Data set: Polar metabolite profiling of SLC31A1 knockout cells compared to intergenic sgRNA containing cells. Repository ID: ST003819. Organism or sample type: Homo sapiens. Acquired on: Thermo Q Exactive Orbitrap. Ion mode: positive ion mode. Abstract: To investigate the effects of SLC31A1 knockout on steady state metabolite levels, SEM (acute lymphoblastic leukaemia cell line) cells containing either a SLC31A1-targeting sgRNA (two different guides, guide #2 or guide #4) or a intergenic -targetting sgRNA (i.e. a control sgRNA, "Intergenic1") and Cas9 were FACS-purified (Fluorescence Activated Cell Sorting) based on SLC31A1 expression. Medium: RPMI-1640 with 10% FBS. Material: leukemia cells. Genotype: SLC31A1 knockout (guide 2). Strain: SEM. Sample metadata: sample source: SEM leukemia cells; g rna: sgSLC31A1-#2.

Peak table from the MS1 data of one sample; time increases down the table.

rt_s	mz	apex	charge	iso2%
413	371.192	1.6e5	-	-
413	267.109	1.5e5	-	-
413	271.092	1.5e5	-	-
413	195.076	1.5e5	-	-
413	653.103	1.5e5	-	-
413	273.108	1.4e5	-	-
413	570.938	1.4e5	-	-
413	227.055	1.3e5	-	-
413	223.071	1.2e5	-	-
414	172.060	1.0e6	-	-
414	109.040	7.9e5	-	-
414	273.071	7.4e5	-	-
414	231.097	6.4e5	-	-
414	229.118	5.7e5	-	-
414	244.081	5.7e5	-	-
414	225.087	5.7e5	-	-
414	258.097	5.0e5	-	-
414	158.154	4.9e5	-	-
414	126.055	4.2e5	-	-
414	247.092	4.2e5	-	-
414	213.087	4.1e5	-	-
414	129.066	4.1e5	-	-
414	172.024	3.9e5	-	-
414	153.066	3.9e5	-	-
414	260.076	3.8e5	-	-
414	167.081	3.7e5	-	-
414	229.082	3.7e5	-	-
414	289.103	3.7e5	-	-
414	135.055	3.5e5	-	-
414	228.086	3.1e5	-	-
414	227.065	2.7e5	-	-
414	263.076	2.5e5	-	-
414	754.983	2.5e5	-	-
414	166.097	2.4e5	-	-
414	214.082	2.3e5	-	-
414	488.005	2.2e5	-	-
414	246.097	2.2e5	-	-
414	280.090	2.1e5	-	-
414	776.965	2.0e5	-	-
414	733.001	2.0e5	-	-
414	274.092	2.0e5	-	-
414	207.076	2.0e5	-	-
414	248.063	1.8e5	-	-
414	208.064	1.8e5	-	-
414	233.065	1.6e5	-	-
414	284.076	1.6e5	-	-
414	315.070	1.6e5	-	-
414	344.097	1.6e5	-	-
414	212.056	1.4e5	-	-
414	219.043	1.4e5	-	-
414	255.048	1.4e5	-	-
414	262.092	1.3e5	-	-
414	410.027	1.3e5	-	-
414	762.974	1.3e5	-	-
414	124.063	1.2e5	-	-
414	466.964	1.2e5	-	-
414	206.102	1.2e5	-	-
416	204.087	1.2e6	1	-
416	202.071	1.1e6	-	-
416	220.081	9.5e5	-	-
416	348.994	9.2e5	1	-
416	187.071	8.9e5	-	-
416	559.997	7.2e5	1	40
416	166.061	6.5e5	-	-
416	226.071	6.3e5	-	-
416	258.108	5.9e5	-	-
416	113.035	4.7e5	-	-
416	144.066	4.6e5	-	-
416	255.097	3.9e5	-	-
416	174.040	3.8e5	-	-
416	404.960	3.7e5	-	-
416	259.092	3.5e5	-	-
416	275.087	3.4e5	-	-
416	139.039	3.2e5	-	-
416	149.071	3.2e5	-	-
416	169.061	3.2e5	-	-
416	170.081	2.8e5	-	-
416	105.074	2.6e5	-	-
416	192.050	2.5e5	-	-
416	365.997	2.4e5	-	-
416	142.086	2.4e5	-	-
416	230.066	2.3e5	-	-
416	251.102	2.2e5	-	-
416	266.087	2.2e5	-	-
416	160.060	2.1e5	-	-
416	214.032	1.9e5	-	-
416	273.060	1.9e5	-	-
416	256.082	1.8e5	-	-
416	181.049	1.8e5	-	-
416	294.140	1.7e5	-	-
416	196.060	1.6e5	-	-
416	158.027	1.5e5	-	-
416	153.055	1.5e5	-	-
416	198.076	1.5e5	-	-
416	286.092	1.5e5	-	-
416	246.061	1.4e5	-	-
416	242.113	1.4e5	-	-
416	186.040	1.4e5	-	-
416	169.050	1.3e5	-	-
416	182.045	1.3e5	-	-
416	180.077	1.3e5	-	-
416	209.056	1.2e5	-	-
416	150.001	1.2e5	-	-
416	96.044	1.1e5	-	-
417	199.060	9.5e5	-	-
417	217.071	6.6e5	-	-
417	148.097	6.3e5	-	-
417	200.055	5.7e5	-	-
417	148.060	5.6e5	-	-
417	214.071	4.8e5	-	-
417	252.108	4.3e5	-	-
417	111.055	4.1e5	-	-
417	205.082	3.7e5	-	-
417	176.038	3.2e5	-	-
417	188.055	3.0e5	-	-
417	245.113	2.8e5	-	-
417	185.056	2.6e5	-	-
417	331.066	2.5e5	-	-
417	131.034	2.5e5	-	-
417	119.016	2.4e5	-	-
417	228.098	2.4e5	-	-
417	242.065	2.3e5	-	-
417	106.050	2.3e5	-	-
417	98.024	2.3e5	-	-
417	116.034	2.3e5	-	-
417	113.023	2.2e5	-	-
417	248.076	1.9e5	-	-
417	600.074	1.9e5	-	-
417	240.086	1.8e5	-	-
417	290.087	1.7e5	-	-
417	327.069	1.4e5	-	-
417	172.097	1.2e5	-	-
417	317.086	1.2e5	-	-
418	140.034	3.7e5	-	-
418	125.023	2.1e5	-	-
418	305.086	2.0e5	-	-
418	273.037	1.9e5	-	-
418	158.058	1.7e5	-	-
418	276.064	1.7e5	-	-
418	140.047	1.6e5	-	-
418	187.060	1.5e5	-	-
418	188.092	1.5e5	-	-
418	187.037	1.3e5	-	-
419	216.086	1.1e6	1	-
419	161.092	1.1e6	-	-
419	130.086	5.5e5	-	-
419	240.142	4.5e5	-	-
419	186.124	4.3e5	-	-
419	156.077	2.4e5	-	-
419	129.102	1.7e5	-	-
419	114.055	1.6e5	-	-
419	231.061	1.6e5	-	-
419	268.081	1.3e5	-	-
419	179.042	1.1e5	-	-
420	158.045	1.1e6	-	-
420	284.033	7.0e5	-	-
420	169.097	3.3e5	-	-
420	283.038	2.3e5	-	-
420	146.045	1.5e5	-	-
420	139.086	1.4e5	-	-
420	189.123	1.3e5	-	-
420	166.072	1.2e5	-	-
421	202.119	7.7e5	-	-
421	190.071	7.1e5	-	-
421	128.071	3.2e5	-	-
421	134.081	3.0e5	-	-
421	261.121	2.4e5	-	-
421	146.027	1.2e5	-	-
421	241.045	1.2e5	-	-
423	186.076	4.8e5	-	-
423	261.144	4.7e5	-	-
423	132.065	3.3e5	-	-
423	197.056	2.8e5	-	-
423	164.055	2.7e5	-	-
423	112.039	1.9e5	-	-
423	136.060	1.5e5	-	-
424	304.102	2.1e5	-	-
424	150.076	1.8e5	-	-
424	140.082	1.5e5	-	-
424	98.071	1.4e5	-	-
424	270.060	1.2e5	-	-
425	269.077	2.4e5	-	-
425	212.080	1.5e5	-	-
425	379.086	1.4e5	-	-
426	194.048	5.3e5	-	-
426	218.066	2.7e5	-	-
426	198.112	1.6e5	-	-
426	195.061	1.5e5	-	-
426	212.011	1.5e5	-	-
426	272.076	1.4e5	-	-
426	361.076	1.4e5	-	-
426	144.102	1.3e5	-	-
426	171.138	1.2e5	-	-
426	171.090	1.2e5	-	-
426	180.102	1.2e5	-	-
427	228.196	4.7e5	1	-
427	182.048	3.0e5	-	-
427	118.090	2.0e5	-	-
427	285.058	2.0e5	-	-
427	118.081	1.9e5	-	-
427	371.053	1.5e5	-	-
427	368.158	1.5e5	-	-
427	128.082	1.2e5	-	-
427	332.134	1.2e5	-	-
428	245.065	5.6e5	-	-
428	362.231	3.8e5	-	-
428	168.065	3.4e5	-	-
428	183.076	3.3e5	-	-
428	356.217	2.4e5	-	-
428	144.987	1.5e5	-	-
428	183.040	1.3e5	-	-
428	126.104	1.3e5	-	-
428	362.144	1.2e5	-	-
430	123.097	1.1e6	-	-
430	76.088	3.9e5	-	-
430	165.127	3.5e5	-	-
430	159.113	2.6e5	-	-
430	212.109	1.6e5	-	-
430	244.118	1.3e5	-	-
431	243.097	2.6e5	-	-
431	226.107	1.9e5	-	-
431	201.039	1.7e5	-	-
431	160.024	1.3e5	-	-
431	238.071	1.2e5	-	-
431	288.203	1.2e5	-	-
432	206.066	6.6e5	-	-
432	187.108	5.0e5	-	-
432	199.071	3.5e5	-	-
432	277.136	2.6e5	-	-
432	303.082	2.4e5	-	-
432	364.123	1.7e5	-	-
432	276.071	1.7e5	-	-
432	100.094	1.5e5	-	-
432	310.049	1.1e5	-	-
433	212.087	4.2e5	-	-
433	214.144	3.2e5	-	-
433	151.050	1.8e5	-	-
433	136.039	1.6e5	-	-
433	287.013	1.6e5	-	-
433	207.062	1.5e5	-	-
433	212.081	1.5e5	-	-
433	181.061	1.4e5	-	-
434	217.082	1.1e6	1	-
434	187.071	7.3e5	1	-
434	260.113	5.4e5	-	-
434	358.197	1.8e5	-	-
434	228.047	1.5e5	-	-
435	278.123	9.6e5	1	-
435	299.118	3.9e5	-	-
435	103.039	3.6e5	-	-
435	234.097	3.5e5	-	-
435	277.102	3.0e5	-	-
435	145.986	1.6e5	-	-
435	224.039	1.5e5	-	-
435	170.117	1.3e5	-	-
436	215.102	1.1e6	1	-
436	156.102	7.3e5	-	-
436	116.103	4.7e5	-	-
436	166.050	2.3e5	-	-
438	116.037	7.2e5	-	-
438	137.035	3.8e5	-	-
438	280.038	1.4e5	-	-
438	190.090	1.4e5	-	-
438	244.094	1.4e5	-	-
438	207.098	1.3e5	-	-
439	116.036	4.1e5	-	-
439	168.029	1.9e5	-	-
439	150.027	1.4e5	-	-
440	116.077	1.0e6	-	-
440	116.078	5.2e5	-	-
440	170.045	5.1e5	-	-
440	354.202	3.5e5	-	-
440	122.119	2.7e5	-	-
440	100.039	1.2e5	-	-
441	155.010	4.5e5	-	-
441	219.019	2.6e5	-	-
441	119.078	1.2e5	-	-
442	327.158	7.2e5	-	-
442	122.089	6.2e5	1	60
442	116.063	6.2e5	-	-
442	116.080	4.6e5	-	-
442	163.075	1.5e5	-	-
442	101.107	1.2e5	-	-
443	121.087	6.7e5	-	-
443	440.943	4.2e5	-	-
443	324.092	2.5e5	-	-
443	257.149	2.4e5	-	-
443	310.176	1.9e5	-	-
443	230.140	1.6e5	-	-
443	506.347	1.4e5	-	-
443	246.145	1.2e5	-	-
443	378.996	1.2e5	-	-
445	176.092	7.3e5	-	-
445	237.148	1.9e5	-	-
445	276.097	1.7e5	-	-
445	333.172	1.6e5	-	-
446	163.111	4.4e5	-	-
446	231.134	3.6e5	-	-
446	498.280	2.1e5	-	-
446	203.139	2.1e5	-	-
446	74.072	1.9e5	-	-
446	160.035	1.3e5	-	-
447	241.154	1.0e6	1	-
447	122.089	6.3e5	1	59
447	116.060	4.1e5	-	-
447	158.092	3.0e5	-	-
447	778.514	2.7e5	-	-
447	296.050	1.3e5	-	-
447	664.455	1.3e5	-	-
447	308.069	1.3e5	-	-
447	97.991	1.2e5	-	-
448	99.055	2.4e5	-	-
448	381.136	2.4e5	-	-
448	208.154	1.7e5	-	-
449	116.038	6.4e5	-	-
449	130.159	4.8e5	-	-
449	179.082	2.6e5	-	-
449	122.121	2.3e5	-	-
449	165.113	1.9e5	-	-
449	786.161	1.9e5	-	-
450	145.100	9.1e5	-	-
450	329.047	2.5e5	-	-
450	289.055	1.6e5	-	-
451	146.980	1.1e6	-	-
451	295.057	3.1e5	-	-
451	125.107	1.7e5	-	-
451	243.965	1.5e5	-	-
451	89.071	1.4e5	-	-
453	196.072	3.9e5	-	-
453	168.077	3.6e5	-	-
454	155.045	1.1e6	-	-
454	95.024	5.7e5	-	-
454	202.082	2.5e5	-	-
454	195.061	1.5e5	-	-
455	101.071	1.0e6	-	-
455	230.186	1.0e6	-	-
455	98.071	9.7e5	-	-
455	124.087	9.5e5	-	-
455	119.049	9.3e5	-	-
455	112.087	8.0e5	-	-
455	155.081	6.2e5	-	-
455	140.082	5.9e5	-	-
455	189.123	5.6e5	-	-
455	97.076	5.1e5	-	-
455	137.082	4.2e5	-	-
455	168.069	3.5e5	-	-
455	117.066	3.3e5	-	-
455	131.082	3.2e5	-	-
455	172.108	2.8e5	-	-
455	154.097	2.5e5	-	-
455	230.077	2.5e5	-	-
455	166.097	2.5e5	-	-
455	110.071	2.4e5	-	-
455	202.118	2.4e5	-	-
455	126.066	2.4e5	-	-
455	186.087	1.9e5	-	-
455	182.092	1.8e5	-	-
455	138.066	1.8e5	-	-
455	184.108	1.7e5	-	-
455	147.076	1.7e5	-	-
455	172.152	1.7e5	-	-
455	195.088	1.6e5	-	-
455	117.077	1.5e5	-	-
455	226.071	1.5e5	-	-
455	128.082	1.5e5	-	-
455	136.087	1.4e5	-	-
455	103.955	1.4e5	-	-
455	228.098	1.4e5	-	-
455	211.071	1.3e5	-	-
455	126.103	1.2e5	-	-
456	142.086	2.4e5	-	-
456	237.109	1.9e5	-	-
456	192.098	1.9e5	-	-
456	160.024	1.3e5	-	-
457	151.050	2.8e5	-	-
457	155.071	2.3e5	-	-
457	91.054	1.8e5	-	-
457	178.035	1.7e5	-	-
458	122.081	1.2e6	-	-
458	142.096	9.0e5	-	-
458	173.081	8.8e5	-	-
458	129.064	6.2e5	-	-
458	230.066	5.1e5	-	-
458	150.076	5.0e5	-	-
458	118.065	3.8e5	-	-
458	344.133	2.9e5	-	-
458	121.065	1.6e5	-	-
458	254.971	1.4e5	-	-
458	223.108	1.4e5	-	-
458	303.082	1.3e5	-	-
458	215.111	1.3e5	-	-
458	100.076	1.2e5	-	-
458	379.049	1.1e5	-	-
460	144.096	8.4e5	-	-
460	132.065	4.6e5	-	-
460	233.135	3.4e5	-	-
460	160.097	3.3e5	-	-
460	233.065	2.1e5	-	-
460	200.103	1.8e5	-	-
460	126.073	1.8e5	-	-
